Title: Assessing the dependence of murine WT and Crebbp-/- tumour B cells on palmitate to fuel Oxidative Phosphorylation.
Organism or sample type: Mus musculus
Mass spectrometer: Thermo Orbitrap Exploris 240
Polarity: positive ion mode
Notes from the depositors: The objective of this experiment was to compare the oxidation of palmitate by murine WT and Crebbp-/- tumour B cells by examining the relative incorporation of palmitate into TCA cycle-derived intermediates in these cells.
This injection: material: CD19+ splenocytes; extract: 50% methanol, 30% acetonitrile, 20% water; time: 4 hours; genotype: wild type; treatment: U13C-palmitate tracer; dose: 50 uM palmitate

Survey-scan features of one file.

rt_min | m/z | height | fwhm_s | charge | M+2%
6.98 | 578.274 | 3.1e5 | 63 | 1 | -
6.98 | 627.116 | 1.1e5 | 31 | 1 | -
6.98 | 283.227 | 6.4e4 | 26 | - | -
6.98 | 339.170 | 6.1e4 | 39 | - | -
6.98 | 536.141 | 5.6e4 | 30 | - | -
6.98 | 72.081 | 5.4e4 | 32 | - | -
6.98 | 174.076 | 5.3e4 | 12 | - | -
6.98 | 290.035 | 5.2e4 | 16 | - | -
6.98 | 238.107 | 4.7e4 | 10 | - | -
7.00 | 118.086 | 7.4e5 | 4 | - | -
7.00 | 212.088 | 6.5e5 | 19 | - | -
7.00 | 382.201 | 4.7e5 | 44 | 1 | -
7.00 | 195.121 | 2.2e5 | 154 | - | -
7.00 | 416.156 | 7.6e4 | 18 | - | -
7.00 | 241.216 | 6.8e4 | 15 | - | -
7.00 | 175.133 | 6.7e4 | 17 | - | -
7.00 | 235.077 | 5.8e4 | 16 | - | -
7.00 | 139.018 | 5.4e4 | 32 | - | -
7.01 | 98.071 | 7.7e5 | 4 | - | -
7.01 | 164.143 | 4.3e5 | 20 | - | -
7.01 | 103.087 | 2.9e5 | 5 | - | -
7.01 | 85.076 | 2.3e5 | 6 | - | -
7.01 | 124.087 | 2.0e5 | 4 | - | -
7.01 | 434.039 | 8.9e4 | 38 | - | -
7.01 | 317.171 | 6.8e4 | 68 | - | -
7.01 | 263.146 | 6.6e4 | 32 | - | -
7.01 | 283.165 | 4.6e4 | 33 | - | -
7.03 | 425.179 | 3.7e5 | 44 | - | -
7.03 | 551.211 | 1.5e5 | 22 | - | -
7.03 | 402.144 | 1.3e5 | 19 | - | -
7.03 | 256.059 | 1.2e5 | 24 | - | -
7.03 | 340.619 | 1.0e5 | 26 | - | -
7.03 | 658.248 | 9.6e4 | 32 | - | -
7.03 | 547.701 | 7.5e4 | 17 | - | -
7.05 | 299.160 | 8.7e4 | 69 | - | -
7.05 | 166.975 | 8.5e4 | 25 | - | -
7.05 | 308.197 | 6.3e4 | 67 | - | -
7.05 | 174.112 | 5.8e4 | 25 | - | -
7.05 | 167.118 | 4.8e4 | 22 | - | -
7.05 | 463.136 | 4.6e4 | 27 | - | -
7.05 | 187.097 | 4.6e4 | 43 | - | -
7.05 | 179.064 | 4.5e4 | 67 | - | -
7.06 | 448.164 | 5.9e4 | 28 | - | -
7.06 | 406.223 | 5.4e4 | 34 | - | -
7.06 | 168.077 | 5.4e4 | 9 | - | -
7.06 | 380.337 | 5.2e4 | 14 | - | -
7.08 | 445.667 | 2.0e5 | 29 | - | -
7.08 | 275.091 | 1.5e5 | 28 | - | -
7.08 | 212.034 | 1.1e5 | 20 | - | -
7.08 | 100.074 | 5.7e4 | 15 | - | -
7.09 | 461.139 | 2.8e5 | 30 | - | -
7.09 | 467.147 | 1.2e5 | 24 | - | -
7.09 | 336.612 | 7.7e4 | 27 | - | -
7.09 | 274.057 | 7.6e4 | 28 | - | -
7.09 | 456.156 | 5.4e4 | 23 | - | -
7.09 | 197.117 | 5.1e4 | 84 | - | -
7.11 | 248.113 | 1.0e5 | 8 | - | -
7.11 | 172.110 | 6.3e4 | 38 | - | -
7.11 | 656.754 | 5.9e4 | 13 | - | -
7.11 | 296.052 | 5.7e4 | 24 | - | -
7.11 | 104.069 | 5.6e4 | 10 | - | -
7.12 | 212.089 | 8.5e5 | 29 | - | -
7.12 | 222.113 | 2.5e5 | 577 | - | -
7.12 | 551.708 | 7.6e4 | 13 | 2 | -
7.12 | 225.185 | 5.6e4 | 44 | - | -
7.12 | 641.685 | 4.5e4 | 15 | - | -
7.14 | 339.621 | 5.6e5 | 31 | 2 | -
7.14 | 427.154 | 1.3e5 | 20 | - | -
7.14 | 157.097 | 8.5e4 | 46 | - | -
7.14 | 315.123 | 7.4e4 | 36 | - | -
7.14 | 371.185 | 6.1e4 | 31 | - | -
7.14 | 462.143 | 6.0e4 | 27 | - | -
7.14 | 128.954 | 5.0e4 | 23 | - | -
7.14 | 263.074 | 4.9e4 | 13 | - | -
7.15 | 328.624 | 9.8e4 | 33 | - | -
7.15 | 126.055 | 6.0e4 | 45 | - | -
7.15 | 216.159 | 4.9e4 | 27 | - | -
7.15 | 125.071 | 4.4e4 | 56 | - | -
7.17 | 656.253 | 7.8e5 | 34 | 1 | -
7.17 | 234.069 | 7.9e4 | 11 | - | -
7.17 | 170.092 | 4.5e4 | 20 | - | -
7.18 | 212.112 | 1.0e5 | 15 | - | -
7.18 | 442.157 | 9.1e4 | 26 | - | -
7.18 | 540.212 | 6.4e4 | 10 | - | -
7.18 | 286.238 | 6.1e4 | 20 | - | -
7.18 | 397.184 | 6.0e4 | 27 | - | -
7.18 | 867.341 | 5.4e4 | 32 | - | -
7.18 | 204.123 | 4.8e4 | 5 | - | -
7.20 | 241.130 | 3.4e5 | 9 | - | -
7.20 | 74.060 | 2.5e5 | 23 | - | -
7.20 | 212.108 | 1.3e5 | 7 | - | -
7.20 | 502.728 | 9.5e4 | 26 | - | -
7.20 | 616.288 | 9.4e4 | 29 | - | -
7.20 | 252.049 | 7.8e4 | 16 | - | -
7.20 | 285.148 | 6.9e4 | 40 | - | -
7.20 | 84.044 | 6.3e4 | 44 | - | -
7.20 | 600.284 | 6.0e4 | 8 | - | -
7.20 | 582.273 | 5.9e4 | 27 | - | -
7.20 | 164.029 | 5.9e4 | 6 | - | -
7.20 | 275.104 | 5.0e4 | 10 | - | -
7.20 | 183.138 | 4.9e4 | 14 | - | -
7.20 | 318.155 | 4.6e4 | 35 | - | -
7.22 | 216.066 | 1.4e5 | 20 | - | -
7.22 | 452.218 | 1.0e5 | 9 | - | -
7.22 | 331.153 | 8.8e4 | 10 | - | -
7.22 | 375.117 | 6.8e4 | 8 | - | -
7.22 | 203.052 | 5.6e4 | 13 | - | -
7.22 | 472.209 | 4.6e4 | 20 | - | -
7.23 | 405.200 | 3.4e5 | 35 | - | -
7.23 | 401.248 | 2.3e5 | 500 | - | -
7.23 | 252.049 | 7.4e4 | 7 | - | -
7.23 | 414.141 | 6.1e4 | 13 | - | -
7.23 | 228.232 | 4.5e4 | 9 | - | -
7.25 | 176.092 | 1.0e5 | 50 | - | -
7.25 | 121.069 | 9.6e4 | 10 | - | -
7.25 | 447.170 | 9.5e4 | 27 | - | -
7.25 | 290.072 | 4.8e4 | 40 | - | -
7.26 | 276.192 | 5.2e5 | 9 | 1 | -
7.26 | 236.073 | 5.0e5 | 28 | 1 | -
7.26 | 487.279 | 2.4e5 | 9 | 1 | -
7.26 | 193.095 | 1.2e5 | 20 | - | -
7.26 | 511.733 | 8.4e4 | 22 | - | -
7.26 | 212.071 | 5.9e4 | 26 | - | -
7.26 | 518.114 | 5.5e4 | 12 | - | -
7.26 | 474.162 | 5.4e4 | 10 | - | -
7.26 | 414.128 | 5.3e4 | 9 | - | -
7.26 | 72.081 | 4.9e4 | 20 | - | -
7.26 | 213.185 | 4.6e4 | 9 | - | -
7.28 | 118.086 | 7.5e5 | 13 | - | -
7.28 | 235.077 | 8.5e4 | 17 | - | -
7.28 | 226.993 | 5.8e4 | 38 | - | -
7.28 | 224.092 | 5.2e4 | 12 | - | -
7.28 | 328.202 | 5.1e4 | 46 | - | -
7.28 | 186.222 | 4.7e4 | 39 | - | -
7.29 | 402.128 | 1.3e5 | 6 | - | -
7.29 | 381.074 | 1.2e5 | 6 | - | -
7.29 | 507.673 | 8.3e4 | 6 | - | -
7.29 | 592.162 | 7.8e4 | 5 | - | -
7.29 | 613.216 | 7.1e4 | 5 | - | -
7.29 | 464.636 | 6.8e4 | 4 | - | -
7.31 | 570.180 | 5.6e5 | 6 | 1 | 12
7.31 | 359.092 | 1.7e5 | 8 | - | -
7.31 | 191.103 | 1.2e5 | 8 | - | -
7.31 | 406.203 | 9.5e4 | 17 | - | -
7.31 | 236.081 | 9.0e4 | 20 | - | -
7.31 | 212.114 | 7.3e4 | 23 | - | -
7.32 | 484.107 | 7.1e5 | 6 | 1 | 13
7.32 | 169.986 | 1.6e5 | 7 | - | -
7.32 | 695.195 | 1.1e5 | 6 | - | -
7.32 | 527.144 | 9.3e4 | 5 | - | -
7.32 | 673.213 | 9.3e4 | 5 | - | -
7.32 | 295.001 | 5.2e4 | 5 | - | -
7.34 | 609.122 | 2.4e5 | 6 | - | -
7.34 | 113.090 | 1.8e5 | 154 | - | -
7.34 | 546.614 | 8.3e4 | 5 | - | -
7.34 | 820.210 | 5.1e4 | 6 | - | -
7.34 | 363.192 | 4.6e4 | 16 | - | -
7.35 | 161.107 | 9.4e5 | 18 | - | -
7.35 | 462.125 | 3.0e5 | 18 | - | -
7.35 | 574.095 | 2.4e5 | 9 | - | -
7.35 | 337.110 | 2.2e5 | 19 | - | -
7.35 | 316.162 | 1.9e5 | 42 | - | -
7.35 | 671.629 | 1.1e5 | 5 | - | -
7.35 | 420.016 | 7.8e4 | 6 | - | -
7.35 | 269.248 | 6.2e4 | 102 | - | -
7.37 | 587.139 | 4.6e5 | 16 | - | -
7.37 | 127.021 | 1.2e5 | 5 | - | -
7.37 | 439.211 | 1.2e5 | 55 | - | -
7.37 | 753.607 | 9.9e4 | 6 | - | -
7.37 | 349.118 | 9.9e4 | 32 | - | -
7.37 | 691.099 | 8.3e4 | 12 | - | -
7.37 | 406.223 | 5.7e4 | 6 | - | -
7.37 | 314.269 | 4.7e4 | 26 | - | -
7.39 | 710.570 | 1.2e5 | 9 | - | -
7.39 | 589.135 | 1.1e5 | 6 | - | -
7.39 | 194.102 | 1.0e5 | 11 | - | -
7.39 | 224.128 | 9.9e4 | 149 | - | -
7.39 | 242.158 | 5.7e4 | 52 | - | -
7.39 | 798.226 | 5.0e4 | 7 | - | -
7.40 | 774.080 | 1.5e5 | 13 | - | -
7.40 | 812.158 | 9.4e4 | 7 | - | -
7.40 | 227.164 | 9.0e4 | 16 | - | -
7.40 | 650.059 | 7.0e4 | 14 | - | -
7.40 | 76.076 | 6.9e4 | 50 | - | -
7.40 | 565.188 | 6.9e4 | 15 | - | -
7.40 | 802.645 | 6.1e4 | 5 | - | -
7.40 | 836.086 | 5.6e4 | 6 | - | -
7.40 | 855.197 | 5.3e4 | 6 | - | -
7.42 | 751.095 | 3.9e5 | 8 | 1 | -
7.42 | 876.111 | 3.1e5 | 8 | 1 | 39
7.42 | 768.122 | 2.7e5 | 7 | 1 | -
7.42 | 697.102 | 2.6e5 | 5 | 1 | -
7.42 | 387.036 | 1.7e5 | 11 | - | -
7.42 | 811.159 | 1.4e5 | 6 | 2 | -
7.42 | 830.630 | 1.3e5 | 4 | - | -
7.42 | 643.108 | 1.2e5 | 8 | - | -
7.42 | 167.049 | 1.1e5 | 8 | - | -
7.42 | 884.623 | 1.1e5 | 5 | - | -
7.42 | 822.116 | 9.8e4 | 5 | 2 | -
7.42 | 708.093 | 8.7e4 | 5 | - | -
7.42 | 393.078 | 8.6e4 | 9 | - | -
7.42 | 520.088 | 7.8e4 | 8 | - | -
7.42 | 770.600 | 7.6e4 | 6 | - | -
7.42 | 898.092 | 7.5e4 | 8 | - | -
7.42 | 833.108 | 7.3e4 | 5 | - | -
7.42 | 252.036 | 7.2e4 | 10 | - | -
7.42 | 270.010 | 6.6e4 | 9 | - | -
7.42 | 329.280 | 5.7e4 | 66 | - | -
7.42 | 762.085 | 5.2e4 | 7 | - | -
7.42 | 199.108 | 5.2e4 | 5 | - | -
7.42 | 688.588 | 4.5e4 | 5 | - | -
7.43 | 132.077 | 9.1e5 | 4 | - | -
7.43 | 212.100 | 8.6e5 | 37 | 1 | 104
7.43 | 118.086 | 7.6e5 | 12 | - | -
7.43 | 143.049 | 5.4e5 | 9 | - | -
7.43 | 518.093 | 3.7e5 | 10 | - | -
7.43 | 212.106 | 2.6e5 | 20 | - | -
7.43 | 132.069 | 1.7e5 | 5 | - | -
7.43 | 127.021 | 1.6e5 | 7 | - | -
7.43 | 893.137 | 1.3e5 | 7 | 1 | -
7.43 | 637.072 | 1.3e5 | 9 | 2 | -
7.43 | 525.044 | 1.2e5 | 13 | - | -
7.43 | 768.623 | 1.1e5 | 5 | 2 | -
7.43 | 700.577 | 1.0e5 | 6 | - | -
7.43 | 632.124 | 9.0e4 | 9 | - | -
7.43 | 114.055 | 8.8e4 | 18 | - | -
7.43 | 751.129 | 8.7e4 | 8 | - | -
7.43 | 206.102 | 8.4e4 | 65 | - | -
7.43 | 825.593 | 7.4e4 | 5 | - | -
7.43 | 243.134 | 7.3e4 | 33 | - | -
7.43 | 824.594 | 6.5e4 | 7 | - | -
7.43 | 255.232 | 4.8e4 | 44 | - | -
7.43 | 325.143 | 4.7e4 | 5 | - | -
7.43 | 810.133 | 4.6e4 | 12 | - | -
7.43 | 336.148 | 4.6e4 | 24 | - | -
7.45 | 86.060 | 6.5e5 | 13 | - | -
7.45 | 712.154 | 4.6e5 | 15 | 1 | 22
7.45 | 699.579 | 1.4e5 | 7 | 2 | -
7.45 | 108.011 | 1.4e5 | 9 | - | -
7.45 | 198.124 | 1.3e5 | 54 | - | -
7.45 | 132.068 | 1.2e5 | 6 | - | -
7.45 | 585.555 | 1.1e5 | 11 | 1 | -
7.45 | 813.636 | 1.0e5 | 8 | 1 | -
7.45 | 370.234 | 1.0e5 | 48 | - | -
7.45 | 126.026 | 9.7e4 | 6 | - | -
7.45 | 854.195 | 9.5e4 | 10 | - | -
7.45 | 208.133 | 7.3e4 | 54 | - | -
7.45 | 686.201 | 6.1e4 | 14 | - | -
7.45 | 757.139 | 5.9e4 | 5 | - | -
7.45 | 514.276 | 5.9e4 | 9 | - | -
7.45 | 759.609 | 5.8e4 | 5 | - | -
7.45 | 524.050 | 5.8e4 | 12 | - | -
7.45 | 763.085 | 5.7e4 | 5 | - | -
7.45 | 742.614 | 5.6e4 | 6 | - | -
7.45 | 366.133 | 5.5e4 | 6 | - | -
7.45 | 244.133 | 5.0e4 | 47 | - | -
7.45 | 239.201 | 4.7e4 | 35 | - | -
7.45 | 836.583 | 4.6e4 | 6 | - | -
7.46 | 164.143 | 3.9e5 | 62 | - | -
7.46 | 648.063 | 3.2e5 | 12 | 1 | -
7.46 | 212.137 | 1.5e5 | 6 | - | -
7.46 | 507.110 | 1.4e5 | 8 | - | -
7.46 | 697.602 | 1.1e5 | 6 | - | -
7.46 | 753.092 | 1.1e5 | 7 | - | -
7.46 | 395.025 | 1.0e5 | 9 | - | -
7.46 | 244.191 | 9.6e4 | 85 | - | -
7.46 | 104.107 | 6.3e4 | 7 | - | -
7.46 | 816.114 | 6.2e4 | 9 | - | -
7.46 | 189.018 | 5.2e4 | 16 | - | -
7.48 | 212.103 | 6.4e5 | 11 | - | -
7.48 | 122.097 | 3.7e5 | 104 | - | -
7.48 | 362.084 | 2.1e5 | 7 | - | -
7.48 | 146.980 | 1.3e5 | 9 | - | -
7.48 | 837.169 | 1.0e5 | 14 | - | -
7.48 | 182.085 | 8.5e4 | 19 | - | -
7.48 | 261.160 | 7.6e4 | 39 | - | -
7.48 | 887.101 | 6.7e4 | 6 | - | -
7.48 | 479.115 | 6.6e4 | 6 | - | -
7.48 | 523.036 | 6.4e4 | 14 | - | -
7.48 | 133.063 | 6.0e4 | 5 | - | -
7.48 | 259.107 | 5.1e4 | 6 | - | -
7.48 | 314.179 | 4.8e4 | 33 | - | -
7.49 | 773.078 | 7.7e5 | 13 | - | -
7.49 | 775.073 | 2.1e5 | 13 | - | -
7.49 | 215.103 | 1.1e5 | 67 | - | -
7.49 | 315.301 | 9.2e4 | 84 | - | -
7.49 | 284.107 | 6.3e4 | 9 | - | -
7.49 | 270.148 | 4.7e4 | 14 | - | -
7.51 | 398.033 | 6.1e5 | 17 | - | -
7.51 | 523.048 | 5.6e5 | 15 | - | -
7.51 | 144.982 | 2.0e5 | 30 | - | -
7.51 | 400.029 | 9.9e4 | 10 | - | -
7.51 | 387.537 | 6.9e4 | 8 | - | -
7.51 | 388.034 | 6.7e4 | 11 | - | -
7.51 | 629.591 | 6.2e4 | 6 | - | -
7.51 | 110.060 | 5.7e4 | 60 | - | -
7.51 | 593.183 | 5.0e4 | 6 | - | -
7.51 | 240.171 | 4.8e4 | 30 | - | -
7.51 | 384.214 | 4.5e4 | 52 | - | -
7.52 | 212.088 | 6.9e5 | 26 | - | -
7.52 | 343.164 | 4.5e5 | 10 | 1 | -
7.52 | 859.151 | 3.8e5 | 7 | 1 | 23
7.52 | 469.198 | 1.9e5 | 11 | - | -
7.52 | 465.099 | 1.0e5 | 7 | - | -
7.52 | 628.592 | 9.8e4 | 5 | 2 | -
7.52 | 566.084 | 9.8e4 | 14 | - | -
7.52 | 273.019 | 9.1e4 | 11 | - | -
7.52 | 430.073 | 9.0e4 | 11 | - | -
7.52 | 258.119 | 8.8e4 | 5 | - | -
7.52 | 588.142 | 8.2e4 | 18 | - | -
7.52 | 413.999 | 8.0e4 | 16 | - | -
7.52 | 215.070 | 7.9e4 | 6 | - | -
7.52 | 226.993 | 6.4e4 | 20 | - | -
7.52 | 258.103 | 6.3e4 | 4 | - | -
7.52 | 314.033 | 4.6e4 | 15 | - | -
7.52 | 361.088 | 4.5e4 | 11 | - | -
7.54 | 734.137 | 2.4e5 | 7 | 1 | -
7.54 | 609.122 | 2.3e5 | 8 | - | -
7.54 | 128.082 | 1.8e5 | 146 | - | -
7.54 | 336.087 | 1.4e5 | 9 | - | -
7.54 | 332.149 | 9.0e4 | 43 | - | -
7.54 | 398.021 | 8.2e4 | 18 | - | -
7.54 | 671.629 | 7.1e4 | 7 | - | -
7.54 | 114.066 | 6.6e4 | 32 | - | -
7.54 | 795.060 | 6.1e4 | 5 | - | -
7.54 | 172.097 | 5.1e4 | 31 | - | -
7.55 | 118.086 | 8.1e5 | 5 | - | -
7.55 | 230.096 | 5.6e5 | 9 | 1 | -
7.55 | 133.074 | 2.6e5 | 8 | - | -
7.55 | 88.076 | 2.3e5 | 39 | - | -
7.55 | 280.092 | 2.2e5 | 8 | - | -
7.55 | 441.184 | 1.5e5 | 8 | - | -
7.55 | 546.614 | 9.3e4 | 6 | - | -
7.55 | 420.015 | 8.3e4 | 10 | - | -
7.55 | 473.109 | 6.2e4 | 8 | - | -
7.55 | 197.117 | 5.7e4 | 27 | - | -
7.55 | 315.123 | 5.6e4 | 20 | - | -
7.55 | 652.158 | 5.5e4 | 6 | - | -
7.55 | 175.133 | 5.2e4 | 41 | - | -
7.55 | 421.174 | 5.1e4 | 17 | - | -
7.55 | 491.180 | 4.8e4 | 7 | - | -
7.55 | 186.106 | 4.7e4 | 8 | - | -
7.55 | 414.141 | 4.6e4 | 9 | - | -
7.57 | 148.004 | 4.1e5 | 23 | - | -
7.57 | 212.051 | 1.1e5 | 22 | - | -
7.57 | 820.210 | 9.3e4 | 6 | - | -
7.57 | 421.599 | 9.2e4 | 6 | - | -
7.57 | 245.107 | 7.0e4 | 7 | - | -
7.57 | 500.072 | 6.9e4 | 5 | - | -
7.57 | 174.087 | 6.3e4 | 29 | - | -
7.57 | 204.995 | 5.6e4 | 13 | - | -
7.57 | 524.135 | 5.5e4 | 5 | - | -
7.57 | 285.148 | 5.3e4 | 20 | - | -
7.57 | 527.645 | 4.9e4 | 6 | - | -
7.57 | 224.092 | 4.7e4 | 7 | - | -
7.57 | 212.072 | 4.7e4 | 10 | - | -
7.57 | 181.097 | 4.4e4 | 16 | - | -
7.59 | 484.107 | 7.0e5 | 9 | 1 | 12
7.59 | 359.092 | 2.7e5 | 10 | - | -
7.59 | 132.080 | 1.9e5 | 7 | - | -
7.59 | 695.195 | 1.5e5 | 7 | - | -
7.59 | 295.001 | 8.8e4 | 7 | - | -
7.59 | 589.650 | 8.5e4 | 7 | - | -
7.59 | 132.081 | 8.3e4 | 6 | - | -
7.59 | 572.175 | 8.0e4 | 14 | - | -
7.59 | 632.687 | 7.8e4 | 6 | - | -
7.59 | 252.048 | 5.3e4 | 7 | - | -
7.59 | 304.176 | 4.8e4 | 6 | - | -
7.60 | 192.138 | 2.7e5 | 33 | - | -
7.60 | 571.183 | 1.2e5 | 11 | - | -
7.60 | 236.081 | 7.8e4 | 29 | - | -
7.60 | 80.037 | 4.7e4 | 5 | - | -
7.62 | 215.094 | 3.0e5 | 10 | 1 | -
7.62 | 169.986 | 3.0e5 | 11 | - | -
7.62 | 527.143 | 1.6e5 | 6 | 1 | -
7.62 | 506.089 | 1.3e5 | 9 | - | -
7.62 | 432.590 | 6.8e4 | 6 | - | -
7.62 | 230.045 | 5.6e4 | 12 | - | -
7.62 | 271.227 | 5.1e4 | 16 | - | -
7.63 | 406.203 | 9.3e4 | 17 | - | -
7.63 | 340.154 | 7.8e4 | 21 | - | -
7.63 | 359.080 | 7.4e4 | 8 | - | -
7.65 | 118.086 | 7.4e5 | 17 | - | -
7.65 | 570.180 | 6.1e5 | 12 | - | -
7.65 | 236.073 | 3.9e5 | 31 | 1 | -
7.65 | 129.066 | 2.3e5 | 14 | - | -
7.65 | 216.066 | 1.1e5 | 17 | - | -
7.65 | 616.288 | 1.0e5 | 16 | - | -
7.65 | 406.223 | 5.7e4 | 20 | - | -
7.65 | 475.627 | 5.7e4 | 6 | - | -
7.65 | 570.681 | 5.5e4 | 9 | - | -
7.65 | 149.023 | 5.1e4 | 18 | - | -
7.65 | 429.198 | 4.7e4 | 8 | - | -
7.66 | 235.080 | 5.9e5 | 32 | - | -
7.66 | 381.074 | 1.7e5 | 11 | - | -
7.66 | 507.673 | 1.3e5 | 8 | - | -
7.66 | 592.162 | 1.1e5 | 10 | - | -
7.66 | 170.058 | 1.1e5 | 10 | - | -
7.66 | 464.636 | 1.0e5 | 8 | 2 | -
7.68 | 156.077 | 8.4e5 | 20 | 1 | -
